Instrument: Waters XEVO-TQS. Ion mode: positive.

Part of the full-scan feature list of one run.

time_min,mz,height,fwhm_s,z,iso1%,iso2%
1.55,360.379,2.0e7,41,-,-,-
1.55,360.443,1.9e7,32,-,-,-
1.55,360.507,1.9e7,41,-,-,-
1.55,332.855,1.8e7,44,-,-,-
1.55,359.803,1.8e7,38,-,-,-
1.55,359.739,1.3e7,38,-,-,-
1.55,360.571,1.1e7,38,-,-,-
1.55,360.955,9.3e6,25,-,-,-
1.55,361.403,8.7e6,44,-,-,-
1.55,361.211,8.4e6,38,-,-,-
1.55,360.635,8.3e6,28,-,-,-
1.55,361.019,7.9e6,47,-,-,-
1.55,361.339,7.5e6,32,-,-,-
1.55,304.755,6.9e6,44,-,-,-
1.55,360.827,6.9e6,38,-,-,-
1.55,360.699,6.6e6,38,-,-,-
1.55,360.891,6.5e6,41,-,-,-
1.55,333.623,6.5e6,44,-,-,-
1.55,361.531,6.3e6,38,-,-,-
1.55,304.883,6.2e6,47,-,-,-
1.55,305.204,6.0e6,35,-,-,-
1.55,156.960,6.0e6,41,-,-,-
1.55,216.104,5.8e6,38,-,-,-
1.55,333.687,5.6e6,38,-,-,-
1.55,156.704,5.6e6,25,-,-,-
1.55,334.071,5.5e6,35,-,-,-
1.55,333.815,5.2e6,41,-,-,-
1.55,165.921,5.1e6,66,-,-,-
1.55,334.199,5.1e6,28,-,-,-
1.55,172.770,5.0e6,41,-,-,-
1.55,200.294,4.9e6,35,-,-,-
1.55,181.411,4.9e6,38,-,-,-
1.55,164.705,4.9e6,28,-,-,-
1.55,123.740,4.7e6,22,-,-,-
1.55,363.835,4.5e6,106,-,-,-
1.60,332.215,8.6e7,41,-,-,-
1.60,332.151,8.2e7,44,-,-,-
1.60,332.023,8.0e7,41,-,-,-
1.60,332.279,8.0e7,41,-,-,-
1.60,332.087,8.0e7,44,-,-,-
1.60,332.343,7.6e7,41,-,-,-
1.60,332.407,7.4e7,32,-,-,-
1.60,331.959,7.4e7,44,-,-,-
1.60,331.895,6.8e7,44,-,-,-
1.60,331.831,6.2e7,38,-,-,-
1.60,332.471,6.2e7,41,-,-,-
1.60,331.767,5.2e7,38,-,-,-
1.60,332.535,4.5e7,41,-,-,-
1.60,332.599,2.6e7,44,-,-,-
1.60,333.111,2.6e7,38,-,-,-
1.60,360.123,2.4e7,47,-,-,-
1.60,333.367,2.4e7,32,-,-,-
1.60,332.983,2.3e7,41,-,-,-
1.60,359.931,2.3e7,41,-,-,-
1.60,333.047,2.3e7,44,-,-,-
1.60,333.239,2.1e7,47,-,-,-
1.60,332.919,2.0e7,44,-,-,-
1.60,333.431,2.0e7,38,-,-,-
1.60,332.663,1.8e7,44,-,-,-
1.60,332.727,1.6e7,41,-,-,-
1.60,304.243,1.3e7,41,-,-,-
1.60,333.559,1.2e7,32,-,-,-
1.60,304.371,1.1e7,51,-,-,-
1.60,361.275,7.3e6,35,-,-,-
1.60,361.467,7.2e6,66,-,-,-
1.60,304.819,6.7e6,32,-,-,-
1.60,304.563,6.7e6,35,-,-,-
1.60,304.948,6.2e6,54,-,-,-
1.60,333.751,5.3e6,22,-,-,-
1.60,306.484,5.2e6,25,-,-,-
1.60,164.961,5.1e6,32,-,-,-
1.60,156.768,5.0e6,41,-,-,-
1.60,215.912,4.8e6,57,-,-,-
1.60,216.936,4.8e6,22,-,-,-
1.66,332.791,1.8e7,38,-,-,-
1.66,333.495,1.7e7,35,-,-,-
1.66,331.639,1.5e7,32,-,-,-
1.66,304.179,1.4e7,41,-,-,-
1.66,304.115,1.4e7,38,-,-,-
1.66,304.051,1.3e7,47,-,-,-
1.66,304.307,1.3e7,41,-,-,-
1.66,303.987,1.2e7,44,-,-,-
1.66,303.923,1.1e7,41,-,-,-
1.66,303.859,1.0e7,35,-,-,-
1.66,304.435,1.0e7,38,-,-,-
1.66,303.795,1.0e7,32,-,-,-
1.66,306.932,9.3e6,44,-,-,-
1.66,304.499,9.0e6,28,-,-,-
1.66,305.011,7.4e6,38,-,-,-
1.66,303.731,7.3e6,44,-,-,-
1.66,359.675,7.2e6,60,-,-,-
1.66,361.147,7.0e6,41,-,-,-
1.66,306.548,7.0e6,47,-,-,-
1.66,304.691,6.1e6,35,-,-,-
1.66,305.140,5.9e6,60,-,-,-
1.66,97.625,5.3e6,85,-,-,-
1.66,183.268,5.1e6,32,-,-,-
1.66,157.024,5.0e6,41,-,-,-
1.66,333.943,4.8e6,25,-,-,-
1.66,165.665,4.7e6,25,-,-,-
